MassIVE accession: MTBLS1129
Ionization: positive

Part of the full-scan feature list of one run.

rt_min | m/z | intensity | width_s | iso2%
10.66 | 81.521 | 1.5e4 | 9 | -
10.66 | 184.984 | 4.0e3 | 8 | -
10.66 | 282.917 | 2.7e3 | 2 | -
10.67 | 61.008 | 5.1e3 | 9 | -
10.67 | 88.509 | 4.5e3 | 11 | -
10.67 | 237.910 | 5.6e3 | 2 | -
10.68 | 189.960 | 3.7e3 | 3 | -
10.68 | 380.797 | 3.2e3 | 10 | -
10.68 | 73.532 | 2.7e3 | 9 | -
10.68 | 129.067 | 1.4e4 | 8 | -
10.68 | 176.971 | 1.2e4 | 26 | -
10.68 | 300.899 | 2.4e3 | 2 | -
10.68 | 241.999 | 2.2e3 | 4 | -
10.69 | 118.065 | 9.8e3 | 11 | -
10.69 | 297.875 | 7.0e3 | 14 | -
10.69 | 236.939 | 6.6e3 | 22 | -
10.69 | 274.900 | 3.5e3 | 7 | -
10.69 | 293.898 | 2.3e3 | 15 | -
10.69 | 204.966 | 2.1e3 | 4 | -
10.69 | 265.900 | 4.2e3 | 7 | -
10.69 | 280.883 | 2.6e3 | 2 | -
10.69 | 381.807 | 2.3e3 | 2 | -
10.70 | 237.907 | 5.6e3 | 7 | -
10.70 | 148.976 | 5.5e3 | 19 | -
10.70 | 365.828 | 3.9e3 | 10 | -
10.70 | 274.904 | 3.3e3 | 3 | -
10.70 | 282.903 | 2.4e3 | 7 | -
10.70 | 256.941 | 7.7e3 | 8 | -
10.70 | 269.919 | 4.3e3 | 10 | -
10.70 | 449.784 | 4.0e3 | 3 | -
10.70 | 228.898 | 3.4e3 | 1 | -
10.70 | 345.821 | 2.9e3 | 10 | -
10.71 | 82.014 | 4.2e3 | 24 | -
10.71 | 321.898 | 3.4e3 | 24 | -
10.71 | 218.865 | 2.5e3 | 5 | -
10.71 | 363.790 | 1.3e4 | 12 | -
10.71 | 56.966 | 2.8e3 | 16 | -
10.72 | 231.898 | 1.2e4 | 13 | -
10.72 | 388.843 | 5.7e3 | 12 | -
10.72 | 449.779 | 3.8e3 | 10 | 39
